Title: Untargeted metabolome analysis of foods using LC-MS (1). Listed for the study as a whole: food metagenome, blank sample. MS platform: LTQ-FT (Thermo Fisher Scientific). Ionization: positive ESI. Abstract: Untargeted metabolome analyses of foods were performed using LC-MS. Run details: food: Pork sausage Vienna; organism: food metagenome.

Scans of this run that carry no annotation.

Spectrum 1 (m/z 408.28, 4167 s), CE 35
399.815: 6
391.296: 3
390.448: 18
355.327: 10
354.661: 6
311.191: 100
263.107: 5
253.246: 5

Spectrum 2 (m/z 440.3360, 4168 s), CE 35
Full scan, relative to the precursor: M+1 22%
381.353: 28
363.294: 58
279.285: 37
261.252: 53
243.206: 65
220.185: 30
219.237: 100
173.137: 23
163.137: 29
145.048: 53

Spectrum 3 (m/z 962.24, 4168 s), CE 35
944.834: 100
930.559: 18
925.848: 55
912.936: 31
848.382: 14
822.166: 11
744.541: 62
562.374: 54
557.560: 55
530.195: 17

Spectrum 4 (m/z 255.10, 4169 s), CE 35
240.069: 19
238.908: 13
237.194: 100
227.088: 13
219.182: 14
213.068: 6
211.059: 8
195.057: 11
184.991: 10
156.107: 6

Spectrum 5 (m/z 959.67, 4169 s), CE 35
950.316: 54
941.446: 100
925.409: 46
912.948: 50
777.952: 49
767.155: 36
740.257: 28
716.272: 38
699.522: 34
635.642: 50

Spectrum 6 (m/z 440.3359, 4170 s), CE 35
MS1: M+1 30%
423.239: 38
381.265: 41
363.320: 34
279.250: 29
261.299: 35
243.212: 82
237.203: 31
219.157: 100
172.975: 25
144.999: 45

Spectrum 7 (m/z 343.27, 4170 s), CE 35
334.251: 5
325.309: 100
315.168: 4
307.250: 5
219.083: 5

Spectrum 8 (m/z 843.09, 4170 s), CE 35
835.393: 42
803.741: 35
779.260: 6
751.299: 100
559.198: 29
428.267: 28
405.815: 23

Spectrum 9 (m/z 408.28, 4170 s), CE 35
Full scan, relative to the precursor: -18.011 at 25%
393.031: 6
391.237: 9
390.228: 14
372.245: 6
362.181: 6
359.108: 6
340.732: 3
330.988: 4
311.171: 100
295.210: 5

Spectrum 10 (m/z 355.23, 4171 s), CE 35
341.270: 47
338.398: 6
337.196: 100
327.179: 11
323.126: 16
313.754: 23
309.239: 4
261.245: 4

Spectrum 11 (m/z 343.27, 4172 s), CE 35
334.166: 3
325.287: 100
324.670: 9
307.177: 6

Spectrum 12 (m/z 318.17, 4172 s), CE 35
300.224: 100
247.182: 4
231.055: 3
229.003: 7
187.046: 10
178.142: 3
113.984: 4

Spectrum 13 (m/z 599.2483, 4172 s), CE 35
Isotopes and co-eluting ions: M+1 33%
584.308: 8
582.455: 49
581.346: 100
564.402: 7
563.416: 12
538.391: 7
537.400: 8
403.403: 24
288.187: 14
287.182: 11

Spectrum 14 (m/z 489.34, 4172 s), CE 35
480.267: 13
472.342: 9
471.375: 100
453.321: 19
443.424: 36
404.246: 7
376.213: 9
340.199: 8
191.950: 8
155.974: 50

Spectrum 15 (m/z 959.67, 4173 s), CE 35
951.420: 28
941.411: 36
932.332: 9
927.439: 9
918.639: 34
855.169: 100
841.937: 14
785.267: 6
714.621: 7
634.244: 25

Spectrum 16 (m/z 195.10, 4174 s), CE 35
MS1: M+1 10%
167.052: 5
162.993: 100

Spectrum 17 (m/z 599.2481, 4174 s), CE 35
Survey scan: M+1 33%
582.391: 49
581.320: 100
564.380: 7
563.436: 5
539.407: 10
538.356: 13
537.280: 6
403.304: 9
288.201: 13
287.223: 18

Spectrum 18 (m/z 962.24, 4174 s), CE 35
946.625: 20
944.266: 100
927.482: 13
915.774: 55
900.239: 40
863.721: 59
676.229: 65
675.543: 38
395.976: 31

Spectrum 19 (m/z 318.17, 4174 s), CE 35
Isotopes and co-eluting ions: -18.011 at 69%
300.214: 100
229.024: 4
187.122: 13
178.215: 4
114.038: 6
97.979: 3

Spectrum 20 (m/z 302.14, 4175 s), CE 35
284.165: 7
174.977: 100

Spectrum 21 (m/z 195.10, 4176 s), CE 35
167.018: 5
162.966: 100

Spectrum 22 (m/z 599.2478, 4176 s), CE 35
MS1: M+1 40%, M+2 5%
591.338: 8
582.332: 58
581.322: 100
564.347: 11
539.321: 7
538.337: 13
537.419: 9
403.279: 16
288.198: 18
287.268: 18

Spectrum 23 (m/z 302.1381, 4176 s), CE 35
284.179: 8
175.024: 100

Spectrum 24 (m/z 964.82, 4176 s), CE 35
946.409: 72
931.640: 99
928.202: 33
914.878: 27
909.498: 26
907.546: 88
802.586: 34
784.339: 100
586.416: 39
556.140: 43

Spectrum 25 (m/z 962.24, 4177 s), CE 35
945.116: 57
943.610: 72
942.969: 78
926.195: 68
916.087: 56
899.509: 71
887.345: 100
826.315: 94
773.221: 76
676.428: 96

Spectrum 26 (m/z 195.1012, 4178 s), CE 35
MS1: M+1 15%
167.049: 6
163.058: 100

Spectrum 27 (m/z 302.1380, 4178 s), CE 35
284.179: 5
174.961: 100

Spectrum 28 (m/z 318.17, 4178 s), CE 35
300.175: 100
229.051: 5
187.006: 10
178.151: 7
114.018: 5

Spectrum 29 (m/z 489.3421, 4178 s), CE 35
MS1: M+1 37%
474.521: 30
471.424: 100
466.549: 5
454.308: 5
453.314: 14
446.056: 7
443.295: 42
358.428: 7
233.103: 5
156.017: 33

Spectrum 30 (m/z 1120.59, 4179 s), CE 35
1105.058: 8
1102.262: 26
1085.241: 42
1019.787: 45
999.206: 31
990.111: 13
882.808: 100
878.136: 35
652.410: 60
616.354: 18

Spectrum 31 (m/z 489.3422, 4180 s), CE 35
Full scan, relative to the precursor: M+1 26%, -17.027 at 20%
479.684: 29
474.445: 38
471.560: 89
470.900: 25
453.401: 16
444.107: 17
443.400: 100
358.087: 19
206.970: 17
155.980: 60

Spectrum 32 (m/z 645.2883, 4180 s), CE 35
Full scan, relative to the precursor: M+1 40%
630.969: 9
627.222: 58
613.152: 100
609.033: 14
586.295: 7
581.411: 13
547.388: 13
494.294: 15
480.288: 8
478.116: 10

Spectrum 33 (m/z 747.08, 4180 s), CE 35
729.687: 81
711.335: 48
651.036: 100
631.350: 52
583.403: 54
567.417: 87
553.237: 93
450.752: 57
448.228: 42
382.822: 50

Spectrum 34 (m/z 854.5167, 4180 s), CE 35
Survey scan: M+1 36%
835.652: 6
816.261: 14
756.584: 100
727.076: 11
664.797: 19
661.253: 16
520.345: 18
500.469: 13
493.136: 12
244.223: 6

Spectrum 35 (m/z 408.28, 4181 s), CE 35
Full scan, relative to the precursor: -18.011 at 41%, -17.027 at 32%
391.334: 100
390.393: 74
364.183: 32
362.301: 24
336.335: 21
322.081: 20
317.355: 53
311.040: 31
295.340: 29
286.184: 30

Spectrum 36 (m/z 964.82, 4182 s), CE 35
946.114: 15
933.286: 39
913.329: 100
863.830: 16
860.523: 90
802.262: 18
784.507: 43
597.065: 59
556.585: 22
341.152: 9

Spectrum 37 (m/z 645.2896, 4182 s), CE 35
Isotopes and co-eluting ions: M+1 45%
633.700: 20
627.169: 99
613.154: 100
612.241: 28
581.198: 32
520.350: 22
496.450: 32
494.654: 35
451.727: 27
430.253: 33

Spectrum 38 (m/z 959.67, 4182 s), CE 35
941.301: 64
920.914: 52
887.249: 81
704.236: 47
699.498: 79
668.303: 66
631.771: 65
571.196: 78
565.047: 100
530.373: 51

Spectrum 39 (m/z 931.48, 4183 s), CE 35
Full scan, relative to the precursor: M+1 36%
912.440: 29
873.203: 32
843.560: 44
832.995: 100
762.452: 68
719.145: 56
655.874: 25
586.276: 66
477.187: 27
448.378: 39

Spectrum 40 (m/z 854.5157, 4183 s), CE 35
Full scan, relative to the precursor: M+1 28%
818.476: 43
774.427: 7
756.763: 100
741.378: 29
680.167: 12
622.761: 18
496.543: 22

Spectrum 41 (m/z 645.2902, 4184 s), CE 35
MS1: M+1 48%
628.685: 40
627.502: 77
626.804: 100
613.018: 90
609.315: 33
599.496: 37
589.082: 36
587.511: 53
581.254: 53
271.152: 25

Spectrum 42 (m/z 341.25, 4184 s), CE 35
323.298: 100
294.990: 3
247.209: 6

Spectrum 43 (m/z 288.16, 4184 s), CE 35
203.055: 100
152.050: 3

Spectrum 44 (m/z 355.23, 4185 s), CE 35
341.213: 24
337.233: 100
331.114: 4
327.299: 4
322.990: 5
319.293: 6
313.800: 19
313.191: 8
295.312: 7
200.917: 5

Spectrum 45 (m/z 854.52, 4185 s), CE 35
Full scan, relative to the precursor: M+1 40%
836.632: 24
827.855: 22
819.446: 21
818.014: 9
774.559: 17
756.596: 100
747.437: 9
737.086: 24
681.154: 11
599.695: 11

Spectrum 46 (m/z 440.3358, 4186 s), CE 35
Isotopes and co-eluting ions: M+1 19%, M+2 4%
422.204: 66
381.298: 62
363.311: 70
279.318: 64
261.268: 100
243.238: 88
237.098: 75
173.072: 53
145.005: 49
135.068: 47

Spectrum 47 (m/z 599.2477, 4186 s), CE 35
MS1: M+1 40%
581.323: 100
539.365: 6
418.315: 14
385.258: 6
333.259: 11
315.209: 4
304.116: 8
287.175: 10

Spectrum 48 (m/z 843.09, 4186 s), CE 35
824.529: 100
810.184: 59
800.122: 27
783.285: 50
666.092: 42
638.428: 24
611.538: 21
497.492: 21
464.110: 23
427.929: 87

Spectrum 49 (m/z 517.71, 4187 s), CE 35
508.922: 69
500.347: 75
499.194: 100
491.521: 49
473.521: 94
458.187: 49
409.704: 75
404.474: 86
359.111: 71
184.020: 93

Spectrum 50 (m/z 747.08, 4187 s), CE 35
731.490: 57
728.433: 100
715.128: 60
702.094: 44
696.637: 37
656.388: 55
599.111: 39
595.413: 42
585.503: 31
487.356: 34

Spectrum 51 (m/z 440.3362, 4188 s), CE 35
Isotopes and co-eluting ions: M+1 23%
422.906: 41
382.233: 40
363.317: 54
261.229: 25
243.166: 28
236.868: 52
219.265: 100
149.076: 23
136.984: 15
134.959: 35

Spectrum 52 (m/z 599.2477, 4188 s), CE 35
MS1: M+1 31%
581.350: 100
566.493: 3
563.361: 4
539.484: 5
418.353: 12
385.245: 4
333.229: 9
304.237: 11
296.297: 4
287.134: 6

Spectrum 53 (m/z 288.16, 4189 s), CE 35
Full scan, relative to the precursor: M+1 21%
203.070: 100

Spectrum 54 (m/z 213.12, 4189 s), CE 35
195.002: 6
167.003: 100

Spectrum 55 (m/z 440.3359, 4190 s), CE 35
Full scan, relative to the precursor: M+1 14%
422.251: 61
381.169: 35
363.376: 37
279.146: 48
261.317: 35
243.252: 38
237.275: 43
219.184: 100
149.192: 20
145.011: 52

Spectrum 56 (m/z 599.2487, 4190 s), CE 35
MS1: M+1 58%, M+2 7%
582.531: 6
581.424: 100
563.221: 6
418.269: 9
385.367: 6
359.122: 6
333.143: 11
315.234: 5
304.331: 9
287.250: 6

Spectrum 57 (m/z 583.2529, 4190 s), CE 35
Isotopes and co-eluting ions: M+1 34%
566.452: 20
565.378: 37
564.740: 15
538.789: 9
524.657: 6
522.570: 7
402.356: 15
299.127: 10
297.215: 100
269.181: 17

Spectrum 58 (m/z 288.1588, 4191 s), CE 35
203.021: 100

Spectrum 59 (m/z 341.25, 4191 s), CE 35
323.342: 100
313.260: 4
305.165: 5
247.288: 5

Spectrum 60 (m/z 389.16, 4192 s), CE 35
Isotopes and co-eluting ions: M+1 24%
375.046: 7
371.291: 100
356.344: 7
353.331: 10
348.192: 7
343.000: 29
338.874: 9
317.696: 7
266.885: 10
259.085: 8

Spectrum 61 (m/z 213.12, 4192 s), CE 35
195.114: 8
167.107: 100

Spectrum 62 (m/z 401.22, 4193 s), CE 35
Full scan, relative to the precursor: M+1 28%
383.260: 9
313.315: 3
288.141: 100
247.092: 4
113.878: 4

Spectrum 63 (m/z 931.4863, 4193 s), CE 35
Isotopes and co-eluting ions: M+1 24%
887.611: 100
840.067: 67
818.352: 24
694.959: 68
644.136: 37
597.358: 28
560.888: 33
522.636: 23
504.296: 57
326.376: 25

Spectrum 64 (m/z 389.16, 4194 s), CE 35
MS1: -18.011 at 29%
380.114: 24
374.346: 15
371.088: 100
358.159: 30
353.270: 10
346.334: 12
340.351: 11
339.352: 24
295.735: 11
206.961: 15

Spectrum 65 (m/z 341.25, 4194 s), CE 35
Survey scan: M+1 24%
323.232: 100
313.236: 4
295.242: 5
247.099: 4

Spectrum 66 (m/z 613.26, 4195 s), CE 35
596.298: 7
595.413: 42
594.673: 7
585.353: 18
581.345: 15
553.473: 5
478.146: 8
432.335: 100
420.305: 61
295.191: 4

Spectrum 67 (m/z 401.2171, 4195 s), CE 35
383.471: 5
382.727: 10
369.265: 7
288.207: 100
247.180: 10
166.969: 7

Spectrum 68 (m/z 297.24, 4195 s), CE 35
279.149: 100
269.099: 5
261.328: 6
255.216: 5
250.231: 6
238.919: 7
237.192: 4
223.109: 4

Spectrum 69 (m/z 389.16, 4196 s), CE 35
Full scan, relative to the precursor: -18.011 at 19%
374.237: 8
372.119: 11
371.084: 100
361.293: 8
360.216: 5
358.352: 5
357.357: 7
354.341: 5
342.839: 15
312.081: 6

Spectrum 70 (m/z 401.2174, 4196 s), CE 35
383.195: 12
373.202: 4
288.278: 100
246.950: 15
181.095: 3
167.059: 14

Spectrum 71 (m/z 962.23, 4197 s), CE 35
944.267: 21
942.990: 73
931.296: 46
898.781: 100
885.912: 34
864.520: 46
840.177: 23
812.576: 30
651.208: 23
499.276: 20

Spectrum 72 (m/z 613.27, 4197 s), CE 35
595.452: 24
594.508: 3
585.335: 26
581.400: 9
577.215: 3
500.290: 3
432.284: 100
420.382: 46
418.340: 10
347.164: 5

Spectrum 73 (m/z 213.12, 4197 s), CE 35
194.938: 8
167.073: 100

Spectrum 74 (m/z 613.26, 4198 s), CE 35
595.250: 24
594.280: 7
585.380: 26
553.379: 6
478.249: 6
432.340: 100
420.284: 57
359.238: 7
347.091: 5
273.269: 3

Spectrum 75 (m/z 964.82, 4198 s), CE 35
947.020: 29
946.287: 22
931.846: 100
929.064: 21
914.697: 13
906.923: 46
826.992: 24
819.374: 18
743.433: 12
556.209: 12

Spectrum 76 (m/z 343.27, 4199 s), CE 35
325.235: 100
307.384: 5

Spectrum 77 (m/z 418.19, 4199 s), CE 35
401.204: 100
400.488: 16

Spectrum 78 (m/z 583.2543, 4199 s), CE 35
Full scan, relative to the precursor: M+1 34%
566.538: 13
565.422: 26
556.348: 3
555.488: 5
524.052: 4
409.454: 6
402.454: 7
299.205: 12
298.191: 30
297.210: 100

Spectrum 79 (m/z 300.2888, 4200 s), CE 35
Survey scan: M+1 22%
282.285: 100

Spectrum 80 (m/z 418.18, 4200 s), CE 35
401.138: 100
355.274: 3

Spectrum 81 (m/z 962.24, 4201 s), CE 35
939.399: 100
935.198: 73
905.877: 30
885.821: 13
831.410: 29
800.911: 60
733.445: 35
707.870: 16
675.413: 30
310.295: 14

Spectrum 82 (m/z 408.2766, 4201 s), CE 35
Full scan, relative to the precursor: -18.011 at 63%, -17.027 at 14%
395.999: 39
394.198: 23
392.875: 23
391.483: 100
380.688: 28
371.902: 50
359.093: 27
350.325: 28
341.330: 26
295.231: 71

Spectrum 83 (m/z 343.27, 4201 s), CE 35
325.254: 100
307.160: 5
301.172: 4

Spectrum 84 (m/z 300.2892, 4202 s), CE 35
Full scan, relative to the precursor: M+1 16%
282.292: 100

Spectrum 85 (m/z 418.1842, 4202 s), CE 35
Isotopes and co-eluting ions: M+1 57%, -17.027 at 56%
401.001: 100

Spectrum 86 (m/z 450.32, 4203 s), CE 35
435.252: 6
433.266: 5
432.253: 100
414.316: 12
404.917: 4

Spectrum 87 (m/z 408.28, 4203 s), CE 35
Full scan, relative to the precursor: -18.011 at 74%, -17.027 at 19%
391.247: 100
367.347: 16
349.117: 11
307.332: 12
295.160: 12
294.346: 10
228.888: 10
204.205: 29
156.817: 11
147.104: 14

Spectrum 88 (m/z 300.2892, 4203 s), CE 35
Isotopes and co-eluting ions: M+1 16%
283.258: 100

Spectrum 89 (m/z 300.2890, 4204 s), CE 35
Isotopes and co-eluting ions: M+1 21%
282.303: 100

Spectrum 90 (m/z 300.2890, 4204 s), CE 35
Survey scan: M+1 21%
283.267: 100

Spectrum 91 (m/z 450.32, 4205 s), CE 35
432.154: 100
414.370: 21

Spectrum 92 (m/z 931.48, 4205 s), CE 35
914.488: 99
882.496: 84
876.190: 73
855.657: 80
771.215: 100
714.532: 66
651.454: 58
509.419: 99
481.154: 53
418.340: 80

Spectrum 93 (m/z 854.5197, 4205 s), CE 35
822.337: 16
795.920: 19
784.293: 16
774.729: 26
761.231: 22
756.425: 100
723.741: 15
713.496: 35
615.730: 31
613.704: 20

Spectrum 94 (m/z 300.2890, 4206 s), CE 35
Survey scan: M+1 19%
283.271: 100

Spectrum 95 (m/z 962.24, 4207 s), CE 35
944.619: 16
943.475: 43
929.479: 32
915.349: 100
902.557: 19
851.339: 44
781.345: 19
717.796: 41
642.732: 29
427.472: 16

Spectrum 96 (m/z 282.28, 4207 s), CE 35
265.775: 3
265.167: 9
264.260: 100
252.314: 23
209.093: 4
160.126: 4
120.966: 4

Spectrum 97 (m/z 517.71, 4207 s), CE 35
508.706: 85
501.784: 76
500.352: 77
499.226: 100
474.857: 36
429.130: 28
416.197: 42
363.228: 32
272.853: 42
203.226: 31

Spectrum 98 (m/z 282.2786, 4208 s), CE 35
265.269: 9
264.301: 100
252.252: 46
148.967: 4
121.036: 6

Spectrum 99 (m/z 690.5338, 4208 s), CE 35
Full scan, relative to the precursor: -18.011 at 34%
682.136: 9
681.014: 7
675.981: 32
672.428: 11
658.316: 27
654.198: 13
626.223: 16
493.471: 7
432.152: 8
300.134: 100

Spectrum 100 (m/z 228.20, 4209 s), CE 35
211.068: 86
210.161: 38
193.077: 100
175.132: 51
150.960: 3

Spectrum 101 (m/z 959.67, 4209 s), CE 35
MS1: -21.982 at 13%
941.384: 45
923.383: 20
922.766: 100
839.962: 29
838.322: 16
815.124: 21
743.695: 49
681.321: 14
600.855: 20
491.213: 20

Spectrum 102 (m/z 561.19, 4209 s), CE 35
543.281: 100
542.468: 57
538.465: 38
530.591: 61
529.304: 43
525.005: 98
512.437: 51
475.038: 46
448.270: 80
423.384: 40

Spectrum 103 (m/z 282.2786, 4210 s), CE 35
265.304: 8
264.275: 100
254.108: 4
252.314: 62
210.978: 3
209.119: 5
121.015: 3

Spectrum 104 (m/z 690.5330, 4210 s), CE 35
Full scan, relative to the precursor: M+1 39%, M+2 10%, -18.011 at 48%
680.944: 5
672.480: 8
671.878: 5
561.515: 5
502.992: 5
391.366: 6
358.141: 5
312.326: 5
300.268: 100
282.341: 29

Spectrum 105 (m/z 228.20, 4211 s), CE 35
211.183: 89
210.237: 39
193.168: 100
175.172: 48

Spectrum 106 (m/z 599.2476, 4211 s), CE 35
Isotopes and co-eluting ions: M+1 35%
582.427: 9
581.310: 100
571.223: 6
555.384: 19
537.383: 6
521.584: 4
386.364: 4
359.203: 4

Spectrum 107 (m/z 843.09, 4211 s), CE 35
824.670: 40
798.322: 46
787.770: 100
757.255: 30
713.466: 30
660.540: 51
627.096: 21
527.054: 23
525.093: 35
333.384: 21

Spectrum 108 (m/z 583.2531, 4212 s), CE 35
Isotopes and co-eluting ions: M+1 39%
568.378: 5
566.460: 17
565.250: 32
555.378: 6
539.326: 10
404.423: 5
402.274: 7
300.303: 6
299.189: 9
297.203: 100

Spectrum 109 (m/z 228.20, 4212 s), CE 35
211.190: 90
210.219: 42
193.144: 100
175.159: 48
109.112: 3

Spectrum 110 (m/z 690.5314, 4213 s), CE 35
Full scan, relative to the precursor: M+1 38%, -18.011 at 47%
672.451: 18
662.591: 6
650.040: 8
624.871: 7
581.384: 4
549.166: 4
410.749: 3
302.359: 4
300.165: 100
282.295: 32

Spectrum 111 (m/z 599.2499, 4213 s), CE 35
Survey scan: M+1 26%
583.691: 3
582.356: 10
581.284: 100
571.408: 5
555.394: 18
537.383: 6
527.528: 5

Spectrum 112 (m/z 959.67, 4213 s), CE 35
949.482: 36
941.386: 60
900.068: 41
878.072: 100
849.066: 70
723.393: 88
701.493: 30
693.303: 54
640.771: 72
438.279: 66

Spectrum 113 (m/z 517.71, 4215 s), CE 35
509.074: 28
503.133: 21
500.339: 41
499.239: 100
492.232: 20
486.070: 48
481.397: 27
403.896: 57
399.251: 21
322.061: 22

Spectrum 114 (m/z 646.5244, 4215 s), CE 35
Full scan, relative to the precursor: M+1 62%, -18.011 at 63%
629.293: 28
628.302: 96
615.651: 34
614.273: 49
611.186: 20
541.263: 23
528.944: 26
429.185: 23
300.292: 100
282.307: 39

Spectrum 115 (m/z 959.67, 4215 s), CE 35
927.979: 20
927.119: 100
922.663: 52
897.805: 42
867.840: 27
863.754: 18
822.487: 24
777.166: 23
589.206: 16
575.276: 30

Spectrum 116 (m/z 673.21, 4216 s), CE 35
655.273: 27
654.284: 10
641.346: 19
637.137: 12
627.022: 9
540.396: 15
525.370: 9
300.202: 100
282.319: 59
265.253: 13

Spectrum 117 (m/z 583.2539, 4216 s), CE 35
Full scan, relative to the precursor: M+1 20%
568.253: 5
566.374: 8
565.276: 36
555.540: 5
538.748: 5
402.395: 6
343.153: 6
298.946: 11
297.174: 100
269.243: 7

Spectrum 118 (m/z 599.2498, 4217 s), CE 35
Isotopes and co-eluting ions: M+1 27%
582.397: 6
581.306: 100
571.370: 5
563.316: 4
556.250: 5
555.384: 16
537.291: 4
527.356: 3
